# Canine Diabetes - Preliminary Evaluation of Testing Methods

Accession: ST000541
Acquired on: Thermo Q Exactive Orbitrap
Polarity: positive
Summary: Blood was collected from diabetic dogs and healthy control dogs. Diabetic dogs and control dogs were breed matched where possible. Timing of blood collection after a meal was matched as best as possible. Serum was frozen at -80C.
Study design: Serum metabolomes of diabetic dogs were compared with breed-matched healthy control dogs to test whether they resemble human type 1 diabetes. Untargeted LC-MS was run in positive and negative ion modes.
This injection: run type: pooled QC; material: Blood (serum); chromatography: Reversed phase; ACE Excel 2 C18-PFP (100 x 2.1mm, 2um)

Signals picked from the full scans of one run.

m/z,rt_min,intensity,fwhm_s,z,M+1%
115.0868,0.82,1.6e6,2,-,-
249.0274,0.82,1.5e6,3,-,-
177.0865,0.82,1.1e6,2,1,7
147.0650,0.82,1.1e6,6,-,-
81.0335,0.82,1.0e6,2,-,-
111.0440,0.82,9.6e5,3,-,-
178.0528,0.82,6.0e5,2,-,-
131.0698,0.82,4.8e5,5,-,-
353.1010,0.82,3.0e5,1,-,-
130.5141,0.82,2.3e5,2,-,-
140.5385,0.82,1.7e6,3,-,-
192.0348,0.82,1.2e6,2,1,13
264.9997,0.82,1.1e6,3,-,-
132.0349,0.82,5.0e5,3,-,-
111.0200,0.82,3.4e5,1,-,-
263.0866,0.82,3.3e5,3,-,-
99.0552,0.82,3.1e5,5,-,-
244.0790,0.82,3.1e5,3,-,-
237.0618,0.82,3.1e5,2,-,-
224.1121,0.82,3.1e5,2,-,-
259.0748,0.82,2.8e5,2,-,-
193.0540,0.82,2.6e5,2,-,-
182.0477,0.83,1.6e6,2,-,-
102.0549,0.83,1.1e6,3,-,-
122.5278,0.83,9.3e5,3,-,-
134.0444,0.83,8.2e5,2,-,-
191.1021,0.83,5.9e5,2,-,-
193.0701,0.83,5.2e5,2,-,-
215.0522,0.83,2.5e5,2,-,-
176.0663,0.83,2.8e5,2,-,-
83.0491,0.83,2.7e5,3,-,-
210.0968,0.83,2.6e5,2,-,-
100.0392,0.83,2.5e5,16,-,-
156.0261,0.83,2.3e5,2,-,-
155.0282,0.83,6.8e5,2,-,-
91.0274,0.84,3.4e5,3,-,-
177.0409,0.84,3.0e5,1,-,-
277.0886,0.84,2.9e5,1,-,-
191.1494,0.84,2.6e5,1,-,-
98.5119,0.84,2.4e5,6,-,-
263.9919,0.84,2.3e5,3,-,-
133.0494,0.84,1.4e6,3,-,-
102.5124,0.84,2.9e5,1,-,-
71.0726,0.84,2.3e5,1,-,-
130.0618,0.84,8.4e5,2,-,-
192.5751,0.84,7.0e5,1,-,-
173.0418,0.84,5.0e5,3,-,-
175.1073,0.84,3.8e5,2,-,-
188.1752,0.84,6.7e5,2,-,-
200.0228,0.84,5.3e5,2,-,-
384.1435,0.84,5.1e5,2,-,-
315.0856,0.84,2.6e5,1,-,-
115.0389,0.84,2.6e5,7,-,-
499.2066,0.84,2.2e5,1,-,-
160.0342,0.85,8.9e5,2,-,-
154.0264,0.85,8.8e5,2,-,-
112.0502,0.85,5.1e5,1,-,-
91.0274,0.85,3.5e5,1,-,-
103.0500,0.85,3.3e5,3,-,-
88.0231,0.85,9.2e5,5,-,-
132.1012,0.85,4.1e5,1,-,-
124.5251,0.85,4.1e5,2,-,-
257.0734,0.85,3.3e5,1,-,-
221.1128,0.85,3.3e5,2,-,-
171.0510,0.85,3.1e5,2,-,-
250.1070,0.85,2.7e5,1,-,-
151.0471,0.85,9.9e5,2,-,-
365.1048,0.85,5.5e5,1,-,-
125.0958,0.85,2.8e5,14,-,-
246.1438,0.86,5.3e5,2,-,-
89.0345,0.86,2.8e5,25,-,-
150.0217,0.86,2.5e5,2,-,-
149.9398,0.86,2.4e5,2,-,-
81.5205,0.86,8.2e5,5,-,-
102.0336,0.86,6.9e5,2,-,-
159.0623,0.86,2.5e5,2,-,-
188.1024,0.86,2.4e5,3,-,-
101.0596,0.86,5.8e5,19,-,-
120.9806,0.86,4.0e5,13,-,-
158.9611,0.87,6.5e5,6,-,-
342.0136,0.87,3.2e5,8,-,-
172.9560,0.87,2.5e5,2,-,-
117.5358,0.87,2.4e5,1,-,-
219.0970,0.87,2.3e5,3,-,-
167.0125,0.87,4.8e5,14,-,-
161.0919,0.87,4.4e5,2,-,-
260.1345,0.87,4.2e5,1,-,-
249.1550,0.87,1.2e6,1,1,10
148.0965,0.87,1.1e6,2,1,8
113.9640,0.87,4.4e5,4,-,-
144.9917,0.87,2.3e5,3,-,-
193.1542,0.88,1.1e6,1,1,10
106.0862,0.88,1.0e6,2,1,3
278.0799,0.88,6.2e5,2,1,10
239.0631,0.88,5.2e5,3,-,-
91.0275,0.88,4.2e5,2,-,-
148.9757,0.88,3.8e5,13,-,-
207.1447,0.88,1.3e6,2,1,8
181.1539,0.88,3.9e5,2,-,-
157.5365,0.88,2.9e5,3,-,-
139.9629,0.88,2.4e5,5,-,-
162.0757,0.89,1.2e6,2,-,-
154.0584,0.89,8.0e5,3,-,-
98.0574,0.89,3.7e5,2,-,-
391.0228,0.89,3.0e5,3,-,-
148.5310,0.89,2.9e5,2,-,-
171.9914,0.89,2.6e5,13,-,-
136.0424,0.89,1.9e6,2,1,5
245.1349,0.89,8.6e5,2,1,5
90.0550,0.89,8.3e5,4,-,-
533.1299,0.89,5.8e5,2,1,23
448.1242,0.89,3.9e5,2,1,22
88.0392,0.89,3.6e5,3,-,-
276.1183,0.89,7.6e5,2,1,16
339.0369,0.89,7.1e5,3,1,17
102.0338,0.89,6.3e5,12,-,-
207.1697,0.89,3.4e5,2,-,-
173.1280,0.89,3.0e5,2,-,-
279.1180,0.90,4.5e5,4,1,6
128.0706,0.90,3.6e5,10,-,-
117.0543,0.90,4.3e5,5,-,-
86.0711,0.91,3.4e5,1,-,-
344.0120,0.91,3.0e5,6,-,-
92.5223,0.91,2.2e5,5,-,-
430.1138,0.91,8.3e5,2,1,21
191.1020,0.91,6.8e5,3,-,-
152.0217,0.91,6.0e5,2,-,-
130.9652,0.91,3.9e5,13,-,-
90.0912,0.91,2.5e5,2,-,-
128.0759,0.91,3.6e5,2,-,-
243.1444,0.91,3.0e5,2,-,-
184.0599,0.91,2.5e5,2,-,-
459.0674,0.91,3.4e5,2,1,18
86.0600,0.91,3.4e5,3,-,-
198.0180,0.91,2.4e5,1,-,-
190.1180,0.92,6.5e5,3,-,-
292.1131,0.92,6.2e5,4,-,-
299.1592,0.92,4.1e5,2,-,-
179.0479,0.92,3.8e5,2,-,-
111.0803,0.92,2.3e5,6,-,-
70.0126,0.92,9.3e5,5,-,-
251.1131,0.92,2.7e5,2,-,-
141.0907,0.93,2.6e5,15,-,-
173.0916,0.93,1.1e6,3,1,8
323.2163,0.93,8.9e5,2,1,14
406.1559,0.93,6.3e5,2,-,-
184.0937,0.93,5.6e5,3,-,-
102.0911,0.93,3.0e5,5,-,-
163.1095,0.93,1.3e6,3,-,-
347.0150,0.93,1.1e6,6,1,18
638.0986,0.93,5.8e5,3,1,46
143.0701,0.93,2.3e5,11,-,-
146.0808,0.94,4.2e5,3,-,-
174.0117,0.94,3.6e5,5,-,-
609.1450,0.94,3.6e5,2,-,-
88.0388,0.94,3.0e5,1,-,-
355.0105,0.94,8.4e5,3,-,-
175.5326,0.94,6.1e5,4,-,-
337.0605,0.94,2.2e5,6,-,-
357.0062,0.94,4.2e5,3,1,34
160.0600,0.95,1.5e6,3,1,8
247.0919,0.95,5.0e5,4,-,-
85.0283,0.95,2.8e5,9,-,-
331.0433,0.95,1.7e6,8,1,11
623.1329,0.95,3.7e5,3,1,26
127.0498,0.95,3.6e5,2,-,-
157.0606,0.95,1.8e6,2,1,6
132.0653,0.95,8.2e5,3,-,-
168.0324,0.95,3.0e5,4,-,-
134.0445,0.96,5.2e5,9,-,-
88.0389,0.96,3.5e5,1,-,-
118.0497,0.96,2.4e5,9,-,-
123.0107,0.96,4.1e5,3,-,-
219.0969,0.97,2.5e5,3,-,-
153.0213,0.97,9.6e5,3,-,-
104.0341,0.97,2.3e5,4,-,-
143.0813,0.98,1.4e6,2,-,-
184.0714,0.98,4.7e5,2,-,-
148.0965,0.98,4.8e5,4,1,4
108.5363,0.98,2.9e5,9,-,-
118.5256,0.98,3.0e5,4,-,-
103.0389,0.99,1.1e6,2,1,5
257.1601,0.99,6.7e5,2,1,12
139.5308,0.99,5.7e5,2,-,-
305.2064,0.99,5.4e5,2,1,15
109.5204,0.99,4.5e5,3,-,-
150.0139,0.99,3.8e5,12,-,-
273.2022,0.99,2.7e5,2,-,-
204.0433,0.99,7.7e5,2,1,7
185.0417,0.99,4.2e5,2,-,-
151.0393,0.99,3.5e5,2,-,-
142.0337,0.99,3.1e5,2,-,-
192.0320,1.00,7.8e5,4,-,-
130.5257,1.00,4.3e5,2,-,-
185.0301,1.00,4.8e5,2,-,-
203.0407,1.01,2.6e5,2,-,-
91.0274,1.01,4.7e5,9,-,-
122.0191,1.01,4.2e5,14,-,-
158.0025,1.01,4.1e5,12,-,-
309.1779,1.01,3.5e5,3,-,-
